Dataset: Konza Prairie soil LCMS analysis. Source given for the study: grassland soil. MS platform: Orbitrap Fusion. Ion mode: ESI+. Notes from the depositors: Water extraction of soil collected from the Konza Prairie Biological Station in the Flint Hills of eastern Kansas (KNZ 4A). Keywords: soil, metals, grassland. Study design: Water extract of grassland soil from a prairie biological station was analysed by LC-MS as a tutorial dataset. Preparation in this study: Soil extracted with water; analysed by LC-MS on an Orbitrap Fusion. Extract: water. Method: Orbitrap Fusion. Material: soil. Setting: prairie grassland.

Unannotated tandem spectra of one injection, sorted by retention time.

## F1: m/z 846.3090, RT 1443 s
68.945,26 80.896,26 84.998,517 87.003,27 96.992,164 114.926,67 126.948,387 144.882,999 162.941,265 204.052,46 205.069,25 219.865,25 228.959,44 325.124,184 327.052,57 332.079,27 369.139,43 398.184,30 414.210,28 427.971,55 524.860,30

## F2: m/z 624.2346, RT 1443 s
72.886,79 96.897,347 99.056,57 114.954,110 117.004,62 133.138,49 134.931,653 140.972,91 152.918,999 166.137,32 167.051,50 201.168,38 207.035,42 221.032,140 222.005,87 230.861,172 235.047,38 255.138,293 257.028,55 275.154,79 289.176,45 305.157,56 306.766,46 318.162,51 327.025,36 335.938,49 349.365,200 356.832,55 357.937,47 368.251,43 389.756,51 395.093,119 409.120,52 422.421,44 423.734,55 463.094,43

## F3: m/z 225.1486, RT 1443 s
68.902,109 78.950,66 80.922,123 82.927,110 85.032,89 91.111,54 93.062,74 97.051,49 98.992,65 105.028,201 106.972,323 108.956,279 111.077,78 119.036,327 121.066,327 122.987,637 131.033,108 133.096,229 137.069,127 143.091,57 145.053,96 146.964,331 149.037,999 151.040,305 160.983,382 165.085,204 165.976,58 167.053,73 171.103,289 174.010,116 178.977,185 189.219,548 193.113,103 196.976,208 207.075,308 210.040,75

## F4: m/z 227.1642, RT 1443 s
54.953,130 68.888,550 70.925,190 78.974,221 80.961,511 82.959,361 84.968,199 91.020,170 92.990,529 95.030,451 97.011,280 105.058,208 107.091,999 108.971,861 111.062,254 119.152,126 121.019,524 122.993,393 125.069,216 131.109,215 133.020,334 134.983,432 137.011,306 138.995,147 144.871,127 147.143,117 149.161,497 150.940,462 153.012,125 162.990,152 165.051,232 166.995,243 173.060,132 191.194,117 195.153,136 209.050,111

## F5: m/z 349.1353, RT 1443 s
59.921,69 70.009,59 73.884,34 83.002,28 112.015,59 116.043,188 125.090,25 130.110,120 145.113,28 153.116,50 156.068,25 157.002,41 157.970,91 170.980,38 174.125,23 175.056,999 178.964,35 186.162,24 187.960,23 208.052,29 214.889,26 225.923,33 227.134,26 235.060,73 235.952,87 244.069,25 245.117,79 250.152,50 260.079,31 270.041,44 271.086,50 287.154,52 289.081,88 314.061,53 317.022,48 331.115,63

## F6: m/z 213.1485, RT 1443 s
56.936,129 67.048,61 81.084,72 82.053,41 82.892,81 84.873,999 93.036,169 95.102,153 96.959,60 99.051,88 105.011,45 107.035,154 109.070,318 109.953,54 110.998,159 112.965,40 113.963,34 116.871,50 119.032,41 121.039,238 123.108,96 125.079,54 127.124,38 130.946,37 134.880,223 137.063,124 148.842,245 153.030,109 154.166,38 167.073,125 171.051,64 177.123,93 181.061,153 195.026,57 196.139,48 198.987,92

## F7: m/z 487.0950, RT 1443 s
69.935,106 103.007,120 115.923,206 134.891,108 139.997,869 149.029,133 158.117,127 167.950,231 180.865,210 183.114,96 192.948,187 194.103,101 197.997,97 215.031,629 222.201,159 233.014,215 242.931,999 257.941,204 272.872,180 278.095,140 292.028,94 315.161,133 324.935,178 326.950,395 330.060,103 334.030,139 339.786,237 345.394,119 354.991,238 356.989,124 363.033,96 365.088,286 381.246,321 387.958,93 397.129,161 434.164,319

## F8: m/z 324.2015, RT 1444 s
56.890,161 82.965,217 84.977,280 94.996,802 96.964,856 99.003,575 101.005,504 110.957,260 113.035,542 116.143,177 123.103,272 130.987,999 135.924,151 142.983,178 149.009,183 152.016,305 158.967,142 173.812,174 175.947,138 179.079,290 189.003,213 201.883,146 211.069,251 215.113,161 217.193,158 231.914,142 233.053,213 235.234,176 238.090,143 246.157,126 275.111,166 277.979,132 287.993,273 289.087,215 292.041,332 306.096,396

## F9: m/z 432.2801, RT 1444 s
86.917,59 88.967,977 131.066,27 133.001,999 175.082,51 177.001,190 283.131,22

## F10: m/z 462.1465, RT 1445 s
91.027,116 104.964,47 115.933,24 140.989,21 148.964,231 166.916,68 223.011,81 224.982,147 227.029,23 228.217,27 248.942,35 324.991,92 341.041,563 342.399,30 343.056,24 358.820,999 362.217,38 373.112,30 418.423,29

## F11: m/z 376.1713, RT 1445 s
73.976,55 83.964,96 85.978,515 87.973,182 102.033,284 116.069,151 128.133,42 129.013,143 132.968,37 133.955,267 140.967,188 148.010,46 164.971,52 167.190,51 185.016,106 197.065,937 201.062,241 210.956,52 214.999,999 217.064,79 224.960,96 225.957,41 228.996,41 233.046,49 243.148,77 247.084,56 254.950,38 255.837,55 271.068,64 283.858,38 312.071,42 316.112,73 323.309,40 326.128,53 341.058,37 344.243,59

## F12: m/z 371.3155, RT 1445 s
68.983,126 82.960,86 88.084,72 99.075,130 100.989,471 108.954,80 110.922,571 126.967,105 128.893,999 139.931,74 144.026,86 146.871,643 159.023,243 160.032,130 162.969,99 166.064,87 167.943,74 179.836,74 189.971,73 191.063,107 210.095,87 216.148,160 218.974,108 249.873,83 258.190,75 267.292,93 272.094,84 275.039,80 281.190,87 282.197,119 285.057,113 293.142,100 325.039,123 327.225,101 339.128,135 353.081,83

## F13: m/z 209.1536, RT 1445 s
54.904,178 66.951,147 68.934,341 81.019,360 82.980,521 93.038,410 95.065,861 98.082,208 98.874,276 105.026,674 107.040,999 108.941,696 111.849,102 112.950,149 117.023,197 119.129,225 121.036,662 123.007,510 125.009,192 131.025,585 132.973,573 134.962,668 137.040,248 145.031,319 147.036,319 149.091,725 151.003,468 153.150,139 162.919,165 164.982,389 165.899,114 173.165,326 176.930,172 178.981,123 191.115,723 192.014,179

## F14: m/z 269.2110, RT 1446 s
56.898,689 66.948,300 68.989,556 81.007,338 82.973,547 85.046,521 93.060,330 94.977,501 96.965,704 104.989,237 109.098,868 110.921,324 113.071,463 121.038,746 123.019,885 125.093,466 132.996,580 135.010,543 136.991,465 141.086,295 144.998,325 148.980,526 151.143,448 151.981,448 152.961,999 161.032,265 173.151,268 187.070,242 191.114,319 193.075,264 195.106,446 205.155,382 208.969,225 223.017,464 251.033,380 252.053,258

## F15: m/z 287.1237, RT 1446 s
56.898,60 68.982,120 69.923,483 83.017,55 98.903,111 106.918,36 109.085,74 111.145,107 112.034,999 115.941,35 125.088,33 126.067,52 127.974,65 130.949,37 135.067,78 139.929,159 141.052,37 145.132,31 149.006,67 153.008,61 170.996,55 177.009,30 178.963,35 190.957,49 194.943,33 196.033,36 198.024,52 201.188,36 203.136,43 209.144,44 223.888,30 226.990,61 228.222,36 229.100,59 245.193,43 252.035,32

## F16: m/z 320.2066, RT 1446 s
57.028,104 85.029,88 95.080,89 97.027,457 98.909,380 100.940,167 107.071,107 110.950,56 112.944,860 120.983,77 122.993,323 124.050,157 124.956,71 126.965,178 139.040,220 144.009,52 146.955,52 151.045,64 152.922,77 157.895,56 159.057,59 160.106,107 174.897,72 179.094,57 186.052,78 187.158,64 189.170,88 193.090,69 202.838,99 213.087,74 231.199,80 243.136,69 287.909,81 292.175,53 302.212,58 320.208,999

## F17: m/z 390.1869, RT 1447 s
84.045,129 85.960,277 102.002,205 116.058,28 128.973,161 130.066,234 140.994,25 147.963,469 170.053,83 197.023,811 198.792,24 215.096,999 225.066,56 242.989,21 261.119,59 285.008,28 286.032,21 301.094,24 354.996,62 358.291,20

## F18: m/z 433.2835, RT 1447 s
72.040,123 89.045,999 90.028,346 98.976,123 111.994,53 114.922,49 132.940,896 133.990,361 148.074,78 159.142,69 163.183,56 173.137,147 175.049,96 177.135,65 178.104,92 182.897,51 201.050,91 205.070,55 225.193,51 228.817,50 232.977,84 238.933,96 242.110,70 252.916,69 269.136,99 283.003,83 286.103,144 304.345,63 305.031,70 326.106,50 351.086,111 354.156,63 366.085,68 368.961,145 387.033,60 401.317,48

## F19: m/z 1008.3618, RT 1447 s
84.969,543 87.094,28 91.009,62 96.945,266 99.074,60 115.086,80 126.964,393 144.958,999 162.993,280 170.882,67 182.219,61 325.148,98

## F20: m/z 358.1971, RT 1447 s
74.029,20 83.905,26 86.073,196 87.968,31 100.046,40 102.002,102 109.039,22 115.945,688 128.845,180 130.970,20 141.057,25 170.126,89 176.980,28 193.124,26 197.053,311 215.091,999 253.084,23 259.112,32 326.120,44

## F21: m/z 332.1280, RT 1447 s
73.888,72 88.081,49 98.972,71 112.129,66 116.067,50 123.091,58 138.968,89 149.027,252 153.105,51 164.951,104 169.142,69 175.050,52 177.064,51 191.062,74 201.026,54 208.219,68 209.047,126 213.032,66 223.056,749 225.019,999 226.258,62 226.993,233 233.256,131 235.110,51 235.959,468 236.948,710 238.963,56 272.106,302 272.957,177 279.099,81 281.059,172 289.976,117 297.114,105 298.944,318 300.009,145 314.184,112

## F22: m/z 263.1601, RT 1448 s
54.929,587 55.925,999 66.934,139 81.005,340 82.930,225 84.024,398 85.033,216 86.032,303 95.074,140 97.014,193 105.003,101 107.099,601 109.106,161 111.948,470 113.125,181 122.078,389 123.028,567 124.030,180 125.075,790 129.915,110 139.102,137 143.040,154 147.138,157 152.918,167 158.998,102 170.218,107 173.081,130 180.970,193 189.035,155 198.922,633 203.114,256 216.862,565 219.023,119 231.035,381 235.089,108 245.073,288

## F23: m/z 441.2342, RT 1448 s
69.990,616 75.012,77 85.987,139 88.000,54 110.864,47 115.137,58 116.952,87 138.838,79 168.807,69 173.995,99 183.115,677 185.082,84 187.100,51 195.227,88 201.054,57 211.061,448 213.032,448 229.106,129 231.014,804 245.043,165 251.003,65 257.040,62 292.061,89 297.874,50 315.103,54 317.304,58 317.939,126 326.039,65 327.357,112 328.201,999 329.208,121 342.077,123 366.266,82 378.160,56 380.284,57 423.091,83

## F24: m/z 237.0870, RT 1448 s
81.969,26 91.100,43 92.932,30 93.971,79 97.111,26 106.991,27 109.022,28 121.087,61 122.936,43 129.969,449 131.937,595 132.988,48 135.036,49 137.029,64 145.104,69 146.059,183 147.023,28 148.996,64 154.962,32 156.006,94 156.951,299 157.973,999 159.109,28 161.151,26 163.047,29 172.983,104 174.048,178 174.996,98 176.860,64 179.070,41 194.976,52 201.001,68 201.990,86 205.096,49 219.017,178 223.000,121

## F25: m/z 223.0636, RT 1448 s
66.960,52 68.993,61 78.883,37 81.060,56 83.107,36 96.986,42 99.110,39 105.119,33 107.039,112 109.127,60 111.020,84 117.081,31 119.031,117 121.000,150 123.045,76 124.852,69 133.023,66 135.071,73 136.936,62 138.931,69 145.058,161 146.102,31 147.144,130 148.988,999 150.871,33 158.943,42 162.948,225 164.981,112 166.939,33 177.064,90 178.980,37 180.138,30 180.942,35 191.075,66 205.182,136 208.937,282

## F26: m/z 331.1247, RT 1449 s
69.905,35 70.948,35 94.975,33 98.888,23 137.967,56 164.112,29 173.926,29 174.990,25 180.089,26 189.992,65 192.002,27 207.984,155 210.164,32 212.003,21 226.045,124 235.044,417 236.016,999 244.037,42 250.041,23 253.971,87 260.118,54 268.001,37 270.990,266 272.019,202 278.111,35 289.093,147 295.972,34 313.130,49

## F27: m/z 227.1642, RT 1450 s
54.916,278 66.886,132 69.021,537 78.938,267 81.028,391 83.003,394 84.965,107 92.986,374 95.122,486 96.927,288 98.957,114 105.002,150 107.062,999 108.947,691 110.981,321 119.111,139 121.104,446 122.929,379 124.963,135 131.063,178 133.004,207 135.014,399 137.124,207 145.020,146 147.044,247 149.062,361 151.050,263 152.929,123 162.967,223 166.955,251 172.919,122 181.008,117 191.074,111 195.038,126 209.007,110 213.142,177

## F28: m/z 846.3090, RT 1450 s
84.940,778 98.933,71 126.987,482 137.951,64 144.903,999 162.955,228 178.878,52 197.071,59 200.992,55 246.096,60 289.074,52 305.961,105 331.087,45 387.096,81 392.924,54 404.982,77 465.124,362

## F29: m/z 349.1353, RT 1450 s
59.934,46 94.964,54 98.909,38 112.029,41 115.992,93 130.099,62 137.920,45 147.112,44 158.050,196 159.979,45 160.971,59 173.054,73 174.092,69 175.130,999 182.910,45 188.135,40 199.150,45 202.990,71 207.995,40 217.113,59 226.091,54 227.090,48 236.057,113 241.138,82 242.167,39 243.117,67 253.154,73 260.097,122 261.131,47 265.211,42 270.962,74 272.018,68 275.150,41 289.104,113 317.086,55 331.099,55

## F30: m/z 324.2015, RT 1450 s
54.974,116 58.892,277 67.066,121 71.018,115 78.940,204 84.943,192 95.070,837 97.006,765 99.073,372 100.974,128 105.077,149 106.977,158 110.916,192 113.056,268 113.985,179 121.006,169 122.857,178 130.977,999 133.072,125 137.034,163 140.993,272 150.136,107 152.016,270 157.172,108 158.928,162 178.813,179 182.976,125 193.060,134 232.061,211 236.238,115 243.043,216 253.317,106 289.182,273 291.959,154 306.255,256 324.206,572
